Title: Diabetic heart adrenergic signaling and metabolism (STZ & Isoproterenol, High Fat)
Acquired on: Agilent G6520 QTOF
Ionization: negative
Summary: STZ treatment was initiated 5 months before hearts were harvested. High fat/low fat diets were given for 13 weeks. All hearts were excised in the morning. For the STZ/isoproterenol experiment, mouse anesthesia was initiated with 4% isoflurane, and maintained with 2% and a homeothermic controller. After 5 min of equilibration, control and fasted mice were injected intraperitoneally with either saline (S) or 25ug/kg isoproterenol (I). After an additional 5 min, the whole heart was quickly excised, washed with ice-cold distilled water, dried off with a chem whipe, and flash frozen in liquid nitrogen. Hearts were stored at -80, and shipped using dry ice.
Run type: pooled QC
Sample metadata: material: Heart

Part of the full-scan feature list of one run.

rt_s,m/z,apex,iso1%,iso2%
161,538.278,1.0e3,45,-
161,191.063,8.5e2,-,-
162,248.962,1.2e3,-,-
162,820.551,1.0e3,-,-
162,796.518,9.3e2,-,-
163,514.273,1.6e3,38,-
163,810.481,1.3e3,-,-
163,322.982,9.8e2,-,-
164,112.043,1.9e3,-,-
164,154.938,1.7e3,-,-
164,836.490,1.3e3,-,-
164,248.960,1.1e3,-,-
164,258.908,1.0e3,-,-
164,140.026,8.9e2,-,-
165,301.007,1.9e3,-,-
165,141.008,1.5e3,-,-
165,289.052,1.2e3,-,-
165,159.092,9.3e2,-,-
165,176.033,9.1e2,-,-
165,401.085,8.7e2,-,-
165,627.331,8.7e2,-,-
166,858.492,1.1e3,-,-
166,856.503,9.2e2,63,-
167,604.281,1.1e3,-,-
167,283.097,1.1e3,-,-
167,800.515,1.0e3,-,-
168,862.491,2.0e3,61,52
168,810.492,1.1e3,-,-
168,889.513,9.1e2,-,-
168,324.031,9.0e2,-,-
169,599.208,2.7e3,-,-
169,886.522,2.0e3,76,-
169,465.124,8.6e2,-,-
170,598.188,3.2e3,-,-
170,600.198,2.8e3,34,-
170,1019.573,9.6e2,61,-
170,794.498,8.7e2,-,-
171,110.018,2.9e3,-,-
171,329.232,2.8e3,31,-
171,640.174,2.8e3,35,65
171,604.198,1.7e3,-,-
171,1129.465,1.2e3,73,71
171,583.354,1.1e3,-,-
172,326.095,3.8e3,18,-
172,560.220,3.0e3,42,-
172,606.257,2.6e3,-,-
172,214.037,1.9e3,-,-
172,120.031,1.0e3,-,-
173,968.465,1.4e3,49,36
173,236.018,1.2e3,-,-
174,578.229,3.2e3,-,-
174,266.077,2.7e3,-,-
174,1047.516,2.6e3,62,-
174,1087.486,1.4e3,76,44
174,759.537,1.0e3,-,-
174,505.281,9.4e2,-,-
175,558.217,4.2e3,32,-
175,987.549,2.2e3,62,68
175,200.045,1.7e3,-,-
175,946.478,1.0e3,-,-
176,522.243,4.0e3,34,-
176,1001.524,3.5e3,56,-
176,300.186,1.6e3,-,-
176,864.503,9.7e2,-,-
176,179.170,9.6e2,-,-
176,985.534,8.6e2,-,-
177,1001.530,3.3e3,59,-
177,351.205,3.2e3,-,-
177,304.048,2.0e3,-,-
177,479.161,2.0e3,-,-
177,1023.510,1.4e3,51,-
177,409.244,1.1e3,-,-
178,977.527,2.8e3,58,-
178,193.060,2.4e3,-,-
178,937.540,1.7e3,-,-
178,458.247,1.5e3,-,-
178,520.237,1.5e3,-,-
178,140.006,1.5e3,-,-
178,963.553,1.3e3,-,-
178,298.171,1.2e3,-,-
178,912.503,1.2e3,-,-
178,253.080,1.1e3,-,-
178,941.562,8.9e2,-,-
179,504.286,3.2e3,33,-
179,395.235,2.9e3,-,-
179,981.559,2.9e3,51,-
179,506.304,2.8e3,35,-
179,957.561,2.3e3,-,-
179,280.222,1.6e3,-,-
179,943.578,1.6e3,48,-
179,999.515,1.5e3,51,-
179,177.154,1.3e3,-,-
179,552.200,1.1e3,-,-
179,965.563,1.0e3,57,-
179,484.267,1.0e3,-,-
180,536.227,4.4e3,52,-
180,450.270,3.8e3,-,-
180,498.241,2.9e3,-,-
180,483.291,2.7e3,-,-
180,494.222,2.3e3,32,-
180,439.257,2.2e3,27,-
180,979.542,2.1e3,-,-
180,917.565,2.1e3,52,-
180,168.979,2.0e3,-,-
180,936.540,1.6e3,-,-
180,915.543,1.5e3,47,-
180,451.281,1.3e3,-,-
180,938.530,1.2e3,-,-
180,735.497,8.6e2,-,-
181,474.243,3.6e3,-,-
181,425.237,3.4e3,24,-
181,959.575,2.9e3,60,-
181,241.061,2.6e3,-,-
181,534.218,2.6e3,32,-
181,962.584,2.4e3,-,-
181,955.541,2.1e3,-,-
181,554.220,1.8e3,41,-
181,282.238,1.7e3,-,-
181,939.540,1.5e3,47,-
181,931.551,1.4e3,51,-
181,154.936,1.4e3,-,-
181,945.592,1.3e3,-,-
181,558.301,1.3e3,-,-
181,165.060,1.1e3,-,-
181,557.308,1.1e3,-,-
181,929.536,9.1e2,62,-
181,637.186,8.9e2,-,-
182,367.206,4.6e3,22,-
182,323.175,4.5e3,16,-
182,469.266,2.1e3,-,-
182,455.253,1.8e3,-,-
182,256.223,1.7e3,-,-
182,958.560,1.5e3,-,-
182,953.531,1.4e3,63,-
182,518.250,8.7e2,-,-
182,461.336,8.5e2,-,-
183,450.258,4.1e3,-,-
183,933.560,2.7e3,59,-
183,494.302,2.5e3,37,-
183,411.225,2.0e3,-,-
183,318.969,1.4e3,-,-
183,60.989,1.3e3,-,-
183,486.272,1.2e3,-,-
183,518.239,1.1e3,-,-
183,496.222,1.0e3,-,-
184,441.236,2.6e3,-,-
184,269.042,1.4e3,-,-
184,913.532,1.4e3,-,-
184,288.149,1.1e3,-,-
185,163.052,4.7e3,-,-
185,510.214,4.5e3,29,38
185,397.210,3.9e3,27,-
186,441.231,2.6e3,29,-
186,168.056,2.6e3,-,-
186,377.222,2.0e3,-,-
186,485.259,1.6e3,-,-
186,596.201,1.2e3,-,-
186,223.016,8.6e2,-,-
187,285.091,2.4e3,-,-
187,271.082,1.2e3,-,-
187,143.037,1.1e3,-,-
187,508.314,9.7e2,-,-
187,837.511,9.7e2,-,-
188,653.275,9.1e2,-,-
189,223.073,1.2e3,-,-
189,509.203,1.1e3,-,-
189,530.280,1.1e3,-,-
190,263.104,2.4e3,-,-
190,912.525,2.1e3,-,-
190,914.524,1.8e3,-,-
190,135.041,1.6e3,-,-
190,583.239,1.3e3,-,-
191,289.126,2.4e3,-,-
191,492.323,1.9e3,-,-
191,913.545,1.7e3,-,-
191,812.484,1.4e3,58,-
191,110.024,1.3e3,-,-
191,832.478,1.3e3,-,-
191,289.050,1.1e3,-,-
191,1186.105,9.7e2,-,-
191,602.283,9.5e2,-,-
191,780.523,9.3e2,42,-
192,268.970,3.3e3,-,-
192,269.038,1.5e3,-,-
192,426.949,1.3e3,-,-
192,569.232,1.1e3,-,-
192,208.059,9.9e2,-,-
192,825.508,9.1e2,-,-
193,165.065,1.4e3,-,-
193,143.035,1.4e3,-,-
193,915.524,9.8e2,-,-
193,237.086,8.4e2,-,-
194,743.514,3.9e3,-,-
194,407.146,1.0e3,-,-
194,260.060,9.7e2,-,-
195,383.129,2.5e3,-,-
195,407.141,1.2e3,-,-
195,828.499,1.1e3,-,-
195,284.255,1.0e3,-,-
195,337.080,9.4e2,-,-
196,213.113,3.0e3,-,-
196,208.130,1.5e3,-,-
196,787.514,1.1e3,-,-
196,751.508,8.4e2,-,-
197,839.495,3.0e3,-,-
197,303.189,2.2e3,27,-
197,863.530,2.0e3,-,-
198,371.106,1.1e3,-,-
198,269.042,9.8e2,-,-
198,554.306,9.7e2,43,-
198,197.016,8.7e2,-,-
198,280.034,8.5e2,-,-
199,271.085,1.2e3,-,-
199,176.035,1.2e3,-,-
199,465.139,1.0e3,-,-
199,227.189,9.9e2,-,-
199,197.020,9.2e2,-,-
200,406.141,2.8e3,-,-
200,369.109,2.8e3,-,-
200,434.220,2.4e3,33,-
200,184.007,1.6e3,-,-
201,862.526,3.8e3,-,-
201,1140.691,1.4e3,58,-
201,858.505,1.2e3,-,-
201,600.211,1.1e3,-,-
202,165.064,1.5e3,-,-
202,523.264,8.7e2,-,-
203,861.518,3.1e3,-,-
203,816.491,1.5e3,-,-
203,744.488,1.4e3,-,-
203,418.280,9.7e2,-,-
204,773.417,9.0e2,-,-
204,355.096,8.8e2,-,-
205,445.350,3.0e3,-,-
205,151.052,2.5e3,-,-
205,825.497,9.5e2,-,-
205,410.220,9.0e2,-,-
205,886.501,8.6e2,-,-
206,275.155,3.6e3,-,-
206,399.239,1.9e3,29,-
206,359.102,1.0e3,-,-
206,223.084,8.7e2,-,-
207,242.066,4.7e3,-,-
207,874.529,3.2e3,-,-
207,446.334,1.6e3,-,-
207,110.029,1.5e3,-,-
207,323.152,1.4e3,-,-
207,260.059,1.2e3,-,-
207,461.340,9.4e2,-,-
207,991.918,8.8e2,-,-
208,901.547,2.6e3,-,-
208,285.087,2.2e3,-,-
208,946.502,1.3e3,-,-
208,253.077,8.4e2,-,-
209,828.517,2.9e3,-,-
209,923.464,1.6e3,-,-
209,925.466,1.1e3,62,-
210,770.463,1.7e3,-,-
210,744.479,1.6e3,-,-
210,157.113,1.1e3,-,-
210,410.296,9.4e2,-,-
211,875.533,2.0e3,-,-
211,215.151,1.2e3,-,-
211,525.266,1.1e3,-,-
212,209.074,2.2e3,-,-
212,902.548,1.1e3,41,-
212,960.620,8.8e2,-,-
212,315.122,8.6e2,-,-
213,409.291,2.9e3,-,-
213,893.535,1.0e3,-,-
213,163.056,9.0e2,-,-
214,258.062,2.7e3,-,-
214,839.506,1.6e3,-,-
214,309.142,1.2e3,-,-
214,384.277,9.2e2,-,-
214,271.087,9.1e2,-,-
215,900.544,4.3e3,-,-
215,383.280,2.8e3,-,-
215,114.024,2.8e3,-,-
215,924.465,2.0e3,-,-
215,829.518,1.7e3,-,-
216,986.564,1.6e3,79,36
216,959.613,1.4e3,-,-
217,479.157,1.1e3,-,-
218,222.087,3.5e3,-,-
218,168.980,2.7e3,-,-
218,922.461,2.6e3,-,-
218,313.224,1.7e3,-,-
219,147.108,9.4e2,-,-
220,344.248,1.2e3,-,-
220,345.261,8.6e2,-,-
221,343.248,2.8e3,-,-
221,135.110,2.6e3,-,-
221,385.292,1.9e3,-,-
221,733.371,1.7e3,60,-
221,851.533,1.5e3,-,-
222,762.548,2.0e3,-,-
222,283.017,1.3e3,-,-
222,764.501,1.0e3,-,-
222,735.388,9.9e2,60,-
222,401.152,9.3e2,-,-
223,677.432,2.8e3,55,-
223,413.238,1.3e3,-,-
223,161.123,9.8e2,-,-
223,167.098,9.1e2,-,-
224,191.170,4.2e3,-,-
224,229.184,3.6e3,19,-
224,175.139,2.7e3,-,-
224,193.112,2.1e3,-,-
224,249.172,1.5e3,-,-
224,153.082,1.4e3,-,-
224,1029.766,1.4e3,81,-
224,219.127,1.4e3,-,-
224,121.095,1.3e3,-,-
224,350.204,8.8e2,-,-
225,761.552,3.4e3,-,-
225,679.445,1.9e3,45,-
225,368.220,1.2e3,-,-
225,395.209,1.1e3,-,-
225,163.138,8.3e2,-,-
226,511.306,4.7e3,28,-
226,849.563,1.2e3,-,-
226,590.424,1.2e3,-,-
226,351.217,1.1e3,-,-
226,221.142,8.9e2,-,-
226,120.033,8.4e2,-,-
227,681.460,1.1e3,48,-
228,539.261,2.8e3,36,-
228,653.433,1.6e3,48,-
228,655.445,1.3e3,-,-
228,388.197,1.0e3,-,-
228,825.519,1.0e3,-,-
228,560.412,1.0e3,-,-
228,443.129,9.2e2,-,-
228,219.028,8.8e2,-,-
229,319.249,4.1e3,-,-
229,1031.781,1.1e3,-,-
229,407.242,1.0e3,-,-
229,410.131,9.3e2,-,-
230,763.527,1.8e3,-,-
230,177.155,1.7e3,-,-
230,875.524,1.2e3,-,-
230,423.229,1.0e3,-,-
230,877.541,8.5e2,-,-
230,1130.746,8.4e2,91,-
231,629.433,2.0e3,50,-
231,687.518,1.5e3,54,-
231,774.755,9.5e2,-,-
232,737.509,4.4e3,-,-
232,231.200,2.2e3,-,-
232,361.290,2.2e3,33,-
232,631.445,2.1e3,40,-
232,132.085,1.4e3,-,-
232,849.550,1.3e3,-,-
232,212.077,9.0e2,-,-
233,487.307,2.1e3,32,-
233,489.321,1.9e3,-,-
233,1005.764,1.3e3,62,-
233,633.461,1.3e3,51,-
233,740.508,1.2e3,-,-
233,872.565,9.7e2,-,-
233,913.547,8.9e2,-,-
234,607.447,2.4e3,48,-
234,602.424,2.4e3,53,-
234,826.505,2.2e3,-,-
234,1116.817,9.6e2,-,-
235,149.037,9.9e2,-,-
236,341.200,4.1e3,-,-
236,107.030,1.3e3,-,-
236,609.463,1.1e3,-,-
236,914.559,1.0e3,-,-
236,171.095,9.9e2,-,-
236,745.489,9.0e2,-,-
237,341.197,4.0e3,-,-
237,218.023,2.0e3,-,-
237,1138.802,1.8e3,-,-
237,1091.817,8.7e2,-,-
238,605.440,4.0e3,50,-
238,85.024,3.0e3,-,-
238,481.268,2.9e3,46,-
238,739.509,2.0e3,-,-
238,945.603,1.8e3,75,-
238,852.520,1.7e3,-,-
238,493.303,1.5e3,-,-
238,1137.791,1.2e3,-,-
238,851.527,1.2e3,-,-
239,738.512,2.3e3,-,-
239,762.505,1.7e3,-,-
239,134.886,1.4e3,-,-
240,1069.822,1.7e3,-,-
240,788.503,1.6e3,-,-
240,1090.805,1.5e3,-,-
240,764.506,1.3e3,-,-
241,289.203,2.6e3,-,-
241,780.526,2.4e3,-,-
241,508.290,1.5e3,-,-
241,611.478,1.4e3,-,-
241,1139.808,1.2e3,-,-
242,784.466,3.9e3,-,-
242,489.324,2.6e3,-,-
